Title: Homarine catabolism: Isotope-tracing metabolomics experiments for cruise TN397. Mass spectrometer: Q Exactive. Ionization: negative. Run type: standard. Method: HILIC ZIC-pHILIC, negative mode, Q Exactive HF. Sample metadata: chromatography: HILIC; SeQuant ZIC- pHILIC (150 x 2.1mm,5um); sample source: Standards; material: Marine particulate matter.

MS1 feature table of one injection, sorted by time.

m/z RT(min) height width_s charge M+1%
80.024 3.77 1.3e5 13 - -
125.071 3.77 9.1e4 13 - -
199.073 3.77 8.1e4 31 - -
241.084 3.77 6.4e4 11 - -
123.949 3.77 5.5e4 6 - -
61.998 3.79 1.6e5 10 - -
239.106 3.79 9.0e4 21 - -
93.028 3.79 8.2e4 16 - -
96.984 3.79 7.8e4 16 - -
185.083 3.80 1.4e5 15 - -
108.039 3.80 1.3e5 24 - -
61.004 3.80 1.2e5 18 - -
115.029 3.80 1.0e5 49 - -
255.948 3.82 1.7e5 6 - -
61.036 3.82 1.2e5 27 - -
61.037 3.82 1.0e5 9 - -
137.046 3.82 9.4e4 22 - -
188.057 3.82 8.3e4 10 - -
318.737 3.82 7.8e4 8 - -
123.019 3.82 7.8e4 25 - -
226.830 3.83 3.4e5 6 - -
316.739 3.83 1.3e5 10 - -
143.070 3.83 8.7e4 45 - -
61.115 3.87 3.2e5 30 - -
63.999 3.87 1.1e5 51 - -
126.829 3.87 9.3e4 8 - -
176.082 3.87 9.1e4 22 - -
126.978 3.87 7.4e4 8 - -
100.970 3.88 3.3e5 10 - -
101.286 3.88 1.1e5 6 - -
117.091 3.88 1.0e5 14 - -
123.996 3.88 5.9e4 5 - -
131.070 3.90 2.3e5 24 - -
133.040 3.90 1.8e5 4 - -
160.051 3.90 1.7e5 72 - -
210.059 3.90 1.3e5 16 - -
201.078 3.90 1.1e5 12 - -
174.067 3.90 1.0e5 19 - -
121.059 3.90 8.7e4 9 - -
146.054 3.90 8.5e4 9 - -
190.073 3.91 2.0e5 20 - -
119.060 3.91 1.8e5 15 - -
135.043 3.91 1.5e5 19 - -
146.035 3.91 1.4e5 13 - -
235.121 3.91 9.8e4 11 - -
311.169 3.91 7.9e4 11 - -
214.080 3.91 7.9e4 28 - -
139.050 3.91 7.8e4 10 - -
79.029 3.93 9.1e4 5 - -
61.998 3.99 1.8e5 9 - -
61.004 4.00 1.3e5 25 - -
226.962 4.00 8.5e4 28 - -
188.093 4.02 1.1e5 17 - -
160.062 4.03 1.9e5 43 - -
185.083 4.03 7.6e4 13 - -
158.072 4.03 7.0e4 14 - -
117.928 4.05 5.7e4 8 - -
76.987 4.06 4.5e5 4 - -
135.030 4.06 1.3e5 14 - -
72.008 4.06 1.3e5 9 - -
96.008 4.06 1.0e5 12 - -
174.078 4.08 1.8e5 18 - -
164.082 4.08 1.5e5 39 - -
293.176 4.08 1.0e5 17 - -
183.067 4.08 1.0e5 17 - -
114.935 4.09 1.4e5 17 - -
225.089 4.09 1.0e5 28 - -
96.984 4.09 9.3e4 15 - -
109.051 4.09 8.7e4 6 - -
101.004 4.11 2.5e5 15 - -
191.030 4.11 1.2e5 9 - -
214.081 4.11 9.0e4 6 - -
104.024 4.16 1.7e5 14 - -
168.049 4.16 1.3e5 36 - -
210.059 4.17 1.4e5 4 - -
134.059 4.17 7.0e4 8 - -
120.019 4.19 1.2e5 71 - -
213.073 4.22 1.3e5 18 - -
100.762 4.23 2.0e5 13 - -
202.073 4.25 1.6e5 9 - -
256.236 4.28 2.1e5 42 - -
61.027 4.28 1.5e5 29 - -
109.941 4.30 1.6e5 13 - -
171.138 4.30 1.1e5 8 - -
190.073 4.31 1.4e5 7 - -
154.087 4.31 1.3e5 65 - -
226.958 4.31 9.3e4 6 - -
85.040 4.33 1.1e5 9 - -
117.055 4.34 2.8e5 71 - -
101.098 4.34 1.1e5 7 - -
142.040 4.34 9.9e4 7 - -
79.029 4.38 1.2e5 8 - -
100.762 4.39 3.6e5 9 - -
94.029 4.39 1.8e5 13 - -
257.078 4.39 1.4e5 26 - -
183.067 4.39 1.2e5 7 - -
61.037 4.41 1.2e5 8 - -
93.008 4.42 4.5e5 17 - -
184.062 4.42 2.1e5 17 - -
173.046 4.42 1.7e5 10 - -
61.036 4.42 1.3e5 7 - -
63.999 4.42 1.0e5 6 - -
90.009 4.44 4.8e5 16 - -
144.056 4.44 3.9e5 16 - -
74.024 4.44 2.7e5 22 - -
109.941 4.44 1.2e5 6 - -
186.078 4.45 4.9e5 10 - -
125.035 4.45 4.6e5 7 - -
146.071 4.45 3.9e5 6 - -
162.067 4.45 3.9e5 13 - -
116.024 4.45 3.7e5 27 - -
111.019 4.45 3.6e5 11 - -
177.078 4.45 3.5e5 13 - -
135.067 4.45 3.5e5 17 - -
175.062 4.45 3.4e5 21 - -
121.040 4.45 3.4e5 38 - -
172.062 4.45 3.2e5 17 - -
149.046 4.45 2.8e5 37 - -
174.078 4.45 2.2e5 12 - -
133.040 4.45 2.2e5 11 - -
158.046 4.45 2.2e5 14 - -
146.035 4.45 2.1e5 9 - -
151.062 4.45 2.1e5 10 - -
119.024 4.45 1.8e5 10 - -
188.093 4.45 1.6e5 15 - -
204.088 4.45 1.4e5 6 - -
187.061 4.47 3.0e5 16 - -
190.073 4.47 2.2e5 9 - -
94.040 4.47 2.2e5 6 - -
160.062 4.47 2.0e5 8 - -
165.077 4.47 1.9e5 12 - -
205.159 4.50 1.8e5 69 - -
123.997 4.50 1.2e5 13 - -
213.073 4.51 1.6e5 16 - -
108.019 4.53 3.7e5 15 - -
84.019 4.53 2.3e5 20 - -
166.061 4.53 1.7e5 14 - -
139.937 4.53 1.3e5 10 - -
189.078 4.55 2.3e5 8 - -
61.027 4.55 1.7e5 12 - -
123.067 4.58 2.5e5 26 - -
198.078 4.59 2.0e5 20 - -
161.046 4.59 1.4e5 17 - -
100.762 4.62 4.4e5 16 - -
123.997 4.70 1.6e5 5 - -
65.997 4.71 4.3e5 15 - -
99.019 4.71 3.9e5 18 - -
136.034 4.71 3.2e5 16 - -
100.929 4.74 2.9e5 6 - -
61.027 4.74 1.6e5 12 - -
127.050 4.77 3.2e5 38 - -
256.236 4.77 2.8e5 11 - -
123.067 4.77 2.6e5 14 - -
104.031 4.79 2.8e5 28 - -
104.024 4.79 2.3e5 14 - -
284.268 4.80 1.8e5 8 - -
134.071 4.83 3.0e5 20 - -
125.035 4.83 3.0e5 7 - -
80.024 4.83 2.8e5 7 - -
161.083 4.83 2.7e5 13 - -
148.062 4.83 2.1e5 6 - -
174.078 4.85 1.5e5 12 - -
167.057 4.88 2.3e5 48 - -
226.054 4.88 1.9e5 21 - -
89.023 4.89 2.9e5 18 - -
184.062 4.89 1.7e5 5 - -
101.098 4.92 2.5e5 21 - -
157.123 4.92 2.2e5 17 - -
100.948 4.94 3.2e5 20 - -
116.024 4.99 3.3e5 6 - -
172.062 4.99 2.8e5 6 - -
169.098 5.02 2.7e5 52 - -
101.059 5.03 3.6e5 14 - -
213.073 5.03 2.0e5 8 - -
100.928 5.05 2.8e5 24 - -
115.075 5.06 4.2e5 61 - -
125.035 5.06 2.6e5 16 - -
162.078 5.08 3.0e5 12 - -
172.957 5.09 2.2e5 14 - -
61.115 5.11 3.8e5 35 - -
210.059 5.11 1.8e5 5 - -
249.970 5.14 3.2e5 21 - -
104.031 5.15 3.0e5 16 - -
99.008 5.17 3.6e5 79 - -
111.019 5.17 3.0e5 8 - -
121.040 5.17 2.7e5 23 - -
171.067 5.18 4.9e5 10 - -
93.008 5.18 4.9e5 12 - -
108.056 5.18 3.9e5 22 - -
173.083 5.18 3.3e5 27 - -
161.083 5.18 3.2e5 12 - -
177.078 5.18 3.1e5 10 - -
84.019 5.18 2.9e5 10 - -
138.066 5.20 4.3e5 10 - -
67.029 5.20 4.2e5 13 - -
65.997 5.20 4.1e5 10 - -
104.024 5.20 3.1e5 8 - -
84.008 5.20 2.7e5 46 - -
237.124 5.24 4.3e5 246 - -
157.123 5.26 2.1e5 51 - -
213.073 5.26 1.8e5 15 - -
198.078 5.27 2.5e5 24 - -
226.949 5.27 1.8e5 22 - -
197.042 5.29 3.1e5 21 - -
135.043 5.29 2.1e5 15 - -
143.107 5.32 2.1e5 44 - -
117.055 5.35 2.5e5 24 - -
135.970 5.35 1.3e5 5 - -
152.046 5.35 1.0e5 6 - -
248.766 5.36 1.6e5 5 - -
89.013 5.38 3.0e5 18 - -
111.019 5.38 1.7e5 9 - -
76.987 5.39 3.9e5 17 - -
187.062 5.39 2.1e5 5 - -
61.004 5.39 1.8e5 8 - -
94.029 5.39 1.7e5 20 - -
146.035 5.39 1.2e5 9 - -
123.998 5.39 1.2e5 8 - -
160.051 5.41 1.4e5 6 - -
100.762 5.42 3.3e5 9 - -
84.016 5.42 1.3e5 12 - -
166.062 5.44 1.5e5 28 - -
86.024 5.45 3.6e5 32 - -
61.027 5.47 1.5e5 35 - -
87.008 5.48 1.5e5 11 - -
126.904 5.50 1.5e5 18 - -
154.087 5.50 1.5e5 15 - -
61.036 5.53 1.5e5 20 - -
115.039 5.54 1.4e5 17 - -
190.073 5.54 1.3e5 9 - -
188.093 5.56 1.1e5 35 - -
214.080 5.56 9.7e4 24 - -
138.019 5.59 1.3e5 9 - -
96.959 5.60 1.3e5 7 - -
80.916 5.62 1.3e5 15 - -
101.078 5.65 3.3e5 6 - -
61.115 5.67 3.0e5 6 - -
110.043 5.67 1.6e5 23 - -
137.046 5.67 1.2e5 18 - -
187.073 5.67 1.1e5 12 - -
140.046 5.67 9.5e4 9 - -
183.067 5.67 8.9e4 6 - -
72.992 5.67 8.4e4 23 - -
107.024 5.68 4.3e5 15 - -
138.066 5.68 4.1e5 13 - -
162.067 5.68 3.7e5 20 - -
144.056 5.68 3.4e5 14 - -
189.078 5.68 2.8e5 13 - -
134.071 5.68 2.8e5 17 - -
161.083 5.68 2.5e5 7 - -
123.067 5.68 2.2e5 15 - -
119.024 5.68 1.9e5 21 - -
92.032 5.68 1.7e5 18 - -
133.059 5.68 1.7e5 14 - -
148.062 5.68 1.6e5 29 - -
173.046 5.68 1.5e5 19 - -
202.073 5.68 1.4e5 21 - -
80.024 5.68 1.4e5 22 - -
76.003 5.68 1.4e5 15 - -
191.093 5.68 1.3e5 15 - -
201.078 5.68 1.2e5 11 - -
158.072 5.68 1.2e5 23 - -
94.040 5.68 1.2e5 13 - -
169.051 5.68 1.1e5 11 - -
126.030 5.68 1.0e5 7 - -
243.100 5.68 9.9e4 12 - -
96.008 5.68 9.5e4 12 - -
161.046 5.70 1.7e5 33 - -
120.019 5.70 9.3e4 20 - -
101.076 5.71 4.4e5 9 - -
138.030 5.73 1.4e5 12 - -
79.029 5.73 1.4e5 14 - -
135.067 5.74 2.8e5 22 - -
158.046 5.74 1.7e5 21 - -
165.077 5.74 1.6e5 18 - -
184.062 5.74 1.6e5 21 - -
98.035 5.74 1.4e5 25 - -
84.027 5.74 1.3e5 5 - -
95.060 5.74 1.2e5 9 - -
73.016 5.74 1.0e5 8 - -
199.073 5.74 9.1e4 7 - -
149.082 5.74 8.2e4 13 - -
186.078 5.76 3.5e5 24 - -
187.062 5.76 2.0e5 17 - -
174.078 5.76 1.6e5 35 - -
61.998 5.76 1.5e5 28 - -
185.083 5.76 1.5e5 20 - -
188.057 5.76 1.4e5 9 - -
225.089 5.76 1.3e5 17 - -
213.089 5.76 1.3e5 22 - -
174.067 5.76 1.2e5 7 - -
204.089 5.76 1.2e5 12 - -
137.035 5.76 1.2e5 29 - -
139.050 5.76 1.2e5 30 - -
85.040 5.76 1.1e5 15 - -
176.057 5.76 1.1e5 6 - -
115.029 5.76 1.0e5 13 - -
151.050 5.76 8.0e4 7 - -
142.040 5.76 7.9e4 9 - -
87.019 5.76 6.3e4 8 - -
167.057 5.77 1.9e5 44 - -
151.062 5.77 1.2e5 20 - -
121.059 5.77 8.3e4 30 - -
131.043 5.77 7.4e4 7 - -
160.051 5.79 1.5e5 13 - -
122.071 5.79 1.1e5 22 - -
123.953 5.79 4.7e4 8 - -
112.039 5.80 7.3e4 8 - -
164.046 5.80 6.7e4 6 - -
160.062 5.82 1.8e5 18 - -
134.059 5.82 1.1e5 14 - -
84.044 5.82 9.6e4 33 - -
183.067 5.82 8.3e4 20 - -
172.957 5.83 2.4e5 38 - -
133.040 5.83 1.5e5 20 - -
96.019 5.83 7.9e4 5 - -
93.028 5.83 7.5e4 5 - -
248.767 5.83 6.8e4 5 - -
146.054 5.83 6.3e4 6 - -
76.987 5.85 4.1e5 4 - -
108.019 5.85 2.7e5 14 - -
152.046 5.85 1.5e5 8 - -
84.027 5.85 1.3e5 5 - -
94.004 5.85 1.1e5 7 - -
293.176 5.85 7.6e4 10 - -
100.003 5.85 5.7e4 7 - -
78.918 5.86 9.8e4 10 - -
96.008 5.86 8.1e4 5 - -
189.089 5.86 6.5e4 12 - -
96.959 5.88 2.0e5 15 - -
101.005 5.92 1.5e5 5 - -
204.089 5.94 6.3e4 5 - -
146.071 5.97 3.7e5 8 - -
117.091 5.97 5.6e4 5 - -
116.034 5.98 1.2e5 42 - -
61.027 6.00 1.1e5 8 - -
156.056 6.00 7.2e4 12 - -
142.040 6.00 7.2e4 8 - -
157.012 6.00 5.8e4 13 - -
138.019 6.04 1.2e5 19 - -
194.905 6.06 1.0e5 10 - -
171.138 6.06 7.6e4 6 - -
134.071 6.07 2.9e5 17 - -
85.040 6.07 1.2e5 19 - -
137.046 6.07 9.4e4 12 - -
61.037 6.07 8.2e4 7 - -
61.027 6.10 1.4e5 33 - -
205.159 6.12 1.8e5 86 - -
336.327 6.12 8.6e4 12 - -
151.062 6.12 8.3e4 6 - -
134.894 6.12 5.9e4 22 - -
61.036 6.13 1.5e5 29 - -
202.073 6.13 9.9e4 14 - -
116.934 6.13 9.3e4 10 - -
84.008 6.15 2.2e5 252 - -
173.006 6.15 1.6e5 13 - -
345.973 6.15 1.2e5 12 - -
135.970 6.15 1.0e5 21 - -
79.029 6.16 1.4e5 10 - -
68.024 6.16 1.1e5 17 - -
80.024 6.16 1.1e5 18 - -
63.999 6.16 1.1e5 38 - -
109.051 6.16 1.0e5 18 - -
88.003 6.16 8.3e4 5 - -
96.008 6.16 8.1e4 16 - -
115.050 6.16 7.5e4 12 - -
184.007 6.18 1.5e5 31 - -
72.008 6.18 9.7e4 33 - -
90.009 6.19 4.5e5 11 - -
84.019 6.19 2.1e5 17 - -
146.035 6.19 1.6e5 38 - -
184.062 6.19 1.5e5 14 - -
79.956 6.19 1.4e5 14 - -
133.059 6.19 1.2e5 22 - -
146.054 6.19 1.2e5 10 - -
93.020 6.19 1.1e5 23 - -
115.029 6.19 1.0e5 5 - -
61.004 6.19 9.3e4 7 - -
139.937 6.21 2.1e5 52 - -
92.050 6.21 1.1e5 28 - -
138.019 6.21 8.5e4 9 - -
165.019 6.21 6.4e4 8 - -
214.080 6.22 1.4e5 33 - -
133.040 6.22 1.2e5 16 - -
141.001 6.22 1.2e5 15 - -
91.039 6.22 1.0e5 20 - -
215.074 6.24 1.3e5 35 - -
114.935 6.25 1.5e5 16 - -
210.059 6.30 1.9e5 20 - -
109.941 6.30 1.7e5 88 - -
158.072 6.30 1.0e5 13 - -
103.058 6.31 2.2e5 22 - -
78.918 6.31 9.5e4 4 - -
112.998 6.33 1.7e5 28 - -
213.073 6.33 1.4e5 4 - -
102.984 6.36 4.9e5 7 - -
199.073 6.36 7.2e4 6 - -
67.029 6.37 3.4e5 6 - -
311.027 6.37 2.2e5 14 - -
114.935 6.37 1.5e5 15 - -
